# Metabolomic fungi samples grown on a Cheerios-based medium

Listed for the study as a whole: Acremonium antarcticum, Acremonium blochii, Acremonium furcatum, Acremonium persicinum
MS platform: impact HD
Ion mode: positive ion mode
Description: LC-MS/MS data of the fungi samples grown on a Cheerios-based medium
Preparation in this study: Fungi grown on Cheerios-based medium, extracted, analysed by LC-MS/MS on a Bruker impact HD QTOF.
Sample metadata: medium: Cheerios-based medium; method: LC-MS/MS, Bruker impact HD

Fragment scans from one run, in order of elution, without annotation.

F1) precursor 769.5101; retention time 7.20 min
- 767.4720/100
- 766.5151/39
- 765.5129/5
- 712.4216/3
- 711.4109/3
- 491.2992/3
- 445.2232/3
- 417.2281/5
- 379.1019/6
- 371.1562/3
- 343.1526/6
- 333.0963/3
- 311.1483/3
- 269.0813/8
- 255.1199/2
- 237.1058/2
- 221.1149/3
- 209.0795/4
- 195.1000/3
- 181.0842/5
- 137.0572/5
- 123.0417/5

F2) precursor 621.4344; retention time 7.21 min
- 621.4342/100
- 619.4243/20
- 566.3738/3
- 565.3699/4
- 563.3588/1
- 351.1707/1
- 344.2563/2
- 343.2473/1
- 342.2415/5
- 336.2581/2
- 329.1575/1
- 318.2220/1
- 317.2087/3
- 313.1598/1
- 308.2944/1
- 249.1116/1
- 211.0933/1
- 209.0789/1
- 195.0986/1
- 193.0845/1
- 181.0835/1
- 123.0413/2

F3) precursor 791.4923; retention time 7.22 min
- 791.4939/100
- 789.5779/2
- 789.5250/2
- 736.4378/2
- 735.4338/4
- 706.4620/2
- 705.4423/3
- 704.4409/5
- 424.2069/2
- 415.1923/2
- 399.1959/2
- 387.2023/2
- 279.1613/2
- 267.1200/2
- 255.1212/2
- 237.1073/2
- 223.0910/2
- 209.0783/3
- 197.0798/2
- 181.0822/2
- 137.0573/2
- 123.0418/2

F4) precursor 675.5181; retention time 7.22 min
- 675.5174/67
- 673.5013/20
- 673.4078/12
- 672.4881/3
- 672.4023/17
- 630.3935/5
- 587.3878/11
- 586.3864/33
- 585.3911/26
- 584.3879/46
- 397.1670/6
- 395.2795/5
- 353.1750/5
- 339.2515/4
- 329.1588/4
- 309.1864/13
- 285.2712/3
- 284.2676/29
- 283.2631/100
- 237.1132/3
- 137.0565/4
- 123.0412/4

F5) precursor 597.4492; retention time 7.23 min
- 597.4486/36
- 595.4394/12
- 338.2670/7
- 329.1575/5
- 324.2860/5
- 321.2361/7
- 320.2599/42
- 320.2306/22
- 319.2245/100
- 317.2092/33
- 307.2846/8
- 306.2800/58
- 277.2166/6
- 251.1254/7
- 237.1073/7
- 223.0939/7
- 209.0786/10
- 195.0982/6
- 193.0828/5
- 181.0840/12
- 137.0578/8
- 123.0414/15

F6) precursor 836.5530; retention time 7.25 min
- 836.5540/100
- 834.5754/4
- 763.4863/3
- 762.4802/9
- 735.4809/6
- 734.4836/15
- 690.4138/4
- 689.4111/19
- 688.4062/39
- 660.4102/5
- 633.4147/4
- 633.3493/4
- 632.4135/6
- 632.3401/8
- 614.3373/3
- 586.3373/6
- 558.3448/7
- 530.2731/4
- 484.2650/5
- 456.2036/3
- 255.1200/4
- 123.0410/3

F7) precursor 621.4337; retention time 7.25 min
- 621.4343/100
- 619.4239/22
- 565.3743/4
- 563.3602/2
- 540.0035/1
- 351.1812/2
- 342.2417/2
- 336.2542/3
- 329.1600/2
- 318.2112/3
- 317.2087/22
- 313.1615/1
- 309.2991/1
- 308.2950/3
- 255.1201/2
- 237.1077/1
- 223.0925/2
- 209.0800/2
- 195.0992/2
- 181.0833/1
- 137.0563/2
- 123.0409/3

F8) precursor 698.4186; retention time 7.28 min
- 698.4186/27
- 656.4099/6
- 613.4003/7
- 612.3996/17
- 611.4060/28
- 610.4022/60
- 381.1901/2
- 373.1596/2
- 310.2829/16
- 309.2790/100
- 253.1056/2
- 209.0794/2
- 123.0412/4

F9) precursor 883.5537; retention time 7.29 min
- 883.5537/100
- 881.6300/3
- 881.5410/9
- 828.4907/1
- 827.4905/2
- 621.4368/1
- 309.1303/1
- 255.1205/1
- 223.0941/1
- 181.0850/1

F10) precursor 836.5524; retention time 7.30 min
- 836.5520/100
- 763.4789/2
- 762.4802/5
- 735.4930/4
- 734.4814/10
- 690.4155/2
- 689.4097/9
- 688.4042/22
- 660.4081/6
- 632.4152/2
- 632.3434/3
- 614.3339/2
- 586.3374/9
- 558.3430/4
- 530.2750/2
- 512.2643/4
- 490.3174/3
- 486.2846/4
- 484.2686/6
- 468.2703/3
- 438.1912/3
- 410.1936/3

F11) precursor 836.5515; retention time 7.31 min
- 836.5542/100
- 834.5557/5
- 833.5569/3
- 762.4796/4
- 735.4769/5
- 734.4850/6
- 689.4044/11
- 688.4100/14
- 632.3520/4
- 614.3224/4
- 586.3386/8
- 530.2769/4
- 512.2711/5
- 486.2849/5
- 484.2703/7
- 468.2706/4
- 410.1956/4
- 269.1360/4
- 255.1159/3
- 195.0998/3
- 137.0567/5
- 123.0396/4

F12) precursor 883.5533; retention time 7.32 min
- 883.5531/100
- 881.6319/5
- 881.5438/10
- 827.4958/2
- 599.4711/1
- 505.2353/1
- 459.2342/1
- 431.1738/1
- 385.1624/1
- 311.1418/1
- 255.1217/1
- 253.1067/1
- 251.1266/1
- 237.1076/1
- 223.0901/2
- 221.1119/1
- 197.0787/1
- 195.0970/1
- 193.0823/1
- 181.0825/1
- 137.0567/1
- 123.0421/1

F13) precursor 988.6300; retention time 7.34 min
- 988.6296/100
- 986.6138/12
- 933.5681/1
- 932.5678/2
- 655.4863/1
- 223.0944/1
- 123.0411/1

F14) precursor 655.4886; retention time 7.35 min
- 655.4882/83
- 653.4741/100
- 570.3920/5
- 569.3958/10
- 568.3881/14
- 377.2624/4
- 375.2522/9
- 369.1852/3
- 337.2730/4
- 329.1563/4
- 319.2231/9
- 317.2074/6
- 313.1466/8
- 295.1500/4
- 255.1196/3
- 237.1094/6
- 209.0800/4
- 197.0769/5
- 195.0981/4
- 181.0810/5
- 137.0569/4
- 123.0409/8

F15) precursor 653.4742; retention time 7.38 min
- 653.4724/100
- 651.4496/3
- 650.4467/4
- 606.4830/3
- 375.2494/5
- 374.2430/2
- 373.2336/13
- 367.1703/2
- 363.1853/2
- 329.1547/3
- 323.1432/2
- 318.2090/5
- 317.2083/19
- 307.1502/2
- 295.1512/5
- 293.1315/2
- 255.1232/3
- 253.1010/3
- 237.1079/2
- 181.0848/3
- 137.0585/2
- 123.0401/4

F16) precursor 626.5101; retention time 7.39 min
- 626.5096/100
- 624.4923/6
- 623.4634/4
- 346.2712/5
- 343.2195/4
- 337.1620/2
- 325.1649/2
- 323.1490/2
- 322.2449/4
- 321.2393/14
- 319.2245/5
- 303.2342/2
- 295.1499/3
- 267.1201/2
- 255.1187/3
- 237.1076/3
- 211.0931/2
- 209.0796/5
- 197.0765/3
- 181.0811/3
- 137.0570/5
- 123.0420/5

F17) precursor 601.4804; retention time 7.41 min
- 601.4871/100
- 599.4643/32
- 598.4493/20
- 344.2585/16
- 329.1561/7
- 324.2918/16
- 322.2440/7
- 321.2411/28
- 320.2587/6
- 319.2246/18
- 318.2128/10
- 317.2079/18
- 307.2823/15
- 306.2788/98
- 295.1503/5
- 255.1210/8
- 239.0886/4
- 237.1100/7
- 235.1265/4
- 197.0775/5
- 181.0827/10
- 123.0410/12

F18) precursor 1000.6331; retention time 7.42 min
- 1000.6328/100
- 997.7335/1
- 946.5681/1
- 945.5677/1
- 944.5736/1
- 626.5103/1
- 597.4438/1
- 567.3073/1
- 426.1731/1
- 425.2024/1
- 407.2391/1
- 395.1703/1
- 329.1575/1
- 281.1390/1
- 196.1069/1
- 181.0789/1
- 137.0545/1
- 123.0420/1

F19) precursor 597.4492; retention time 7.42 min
- 597.4470/100
- 595.4343/24
- 344.2582/32
- 322.2442/13
- 321.2400/65
- 319.2233/24
- 318.2117/24
- 317.2093/62
- 311.1429/8
- 306.2775/25
- 297.1293/8
- 295.1495/12
- 293.1753/11
- 279.1216/12
- 251.1225/8
- 237.1096/19
- 223.0938/8
- 221.1127/10
- 209.0775/13
- 195.1004/11
- 181.0836/14
- 123.0415/37

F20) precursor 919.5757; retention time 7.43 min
- 919.5754/100
- 864.5187/1
- 863.5129/2

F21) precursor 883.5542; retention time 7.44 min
- 883.5544/100
- 881.5404/2
- 828.4959/1
- 827.4916/2

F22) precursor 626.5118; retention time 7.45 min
- 626.5109/64
- 624.4967/100
- 345.2564/2
- 344.2554/8
- 341.1599/3
- 320.2277/9
- 319.2245/43
- 253.1054/2
- 237.1070/4
- 193.0823/2
- 181.0816/2
- 137.0547/4
- 123.0411/5

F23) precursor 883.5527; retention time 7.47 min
- 883.5535/100
- 881.5329/2
- 828.4924/2
- 827.4806/2
- 601.4801/2
- 415.1927/1
- 329.1562/1
- 311.1514/1
- 309.1640/1
- 309.1302/1
- 307.1496/1
- 305.1708/1
- 305.1388/1
- 255.1228/1
- 253.1035/1
- 181.0810/1
- 123.0399/1

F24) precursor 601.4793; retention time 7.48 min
- 601.4799/100
- 599.4686/9
- 598.4529/2
- 344.2561/2
- 340.2812/2
- 324.2895/6
- 323.2709/2
- 322.2736/12
- 322.2418/5
- 321.2398/31
- 319.2229/7
- 317.2088/4
- 308.2913/4
- 307.2841/9
- 306.2784/48
- 304.2620/2
- 223.0909/2
- 197.0781/2
- 195.0967/2
- 193.0816/2
- 181.0820/4
- 123.0411/4

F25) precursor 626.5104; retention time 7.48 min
- 626.5109/100
- 624.4955/36
- 623.4696/1
- 345.2597/3
- 344.2562/14
- 343.2197/2
- 329.1588/1
- 323.1457/1
- 320.2267/2
- 319.2241/11
- 317.2040/1
- 304.2618/1
- 281.1364/1
- 253.1031/1
- 237.1099/1
- 223.0929/1
- 209.0763/1
- 195.1003/1
- 181.0830/2
- 137.0558/1
- 124.0463/1
- 123.0412/3

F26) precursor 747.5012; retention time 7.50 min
- 747.5015/100
- 745.4872/15
- 693.4417/1
- 692.4407/1
- 691.4349/3
- 689.4250/1
- 617.3625/1
- 387.1980/1
- 385.1823/1
- 329.1537/1
- 255.1192/1
- 253.1041/1
- 237.1092/1
- 221.1112/1
- 181.0824/1
- 179.0672/1
- 137.0579/1
- 123.0404/1

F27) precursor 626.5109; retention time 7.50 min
- 626.5108/89
- 624.4944/100
- 348.2878/3
- 345.2598/4
- 344.2549/19
- 342.2373/6
- 329.1565/5
- 325.1640/3
- 323.1425/5
- 319.2239/8
- 317.2071/11
- 295.1475/4
- 269.1326/3
- 255.1181/3
- 253.1048/3
- 237.1110/5
- 209.0776/3
- 197.0775/3
- 193.0813/3
- 181.0852/5
- 137.0547/6
- 123.0398/7

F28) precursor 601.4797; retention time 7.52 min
- 601.4790/100
- 599.4664/72
- 598.4777/29
- 329.1537/18
- 322.2712/33
- 321.2422/15
- 320.2581/24
- 319.2226/24
- 317.2073/9
- 313.1602/9
- 308.2946/43
- 306.2790/30
- 295.1524/9
- 283.1154/8
- 255.1224/8
- 237.1105/9
- 209.0777/18
- 197.0766/9
- 181.0829/15
- 163.0378/15
- 137.0582/9
- 123.0399/16

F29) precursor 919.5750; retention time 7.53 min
- 919.5745/100
- 864.5196/1
- 863.5125/2

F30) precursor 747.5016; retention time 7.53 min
- 747.5010/100
- 745.4865/14
- 745.4066/1
- 693.4464/1
- 692.4408/2
- 691.4357/2
- 689.4246/1
- 617.3603/1
- 387.2010/1
- 385.1818/1
- 341.1599/1
- 329.1614/1
- 279.1580/1
- 255.1197/1
- 253.1054/1
- 197.0765/1
- 195.0981/1
- 181.0799/1
- 123.0416/1
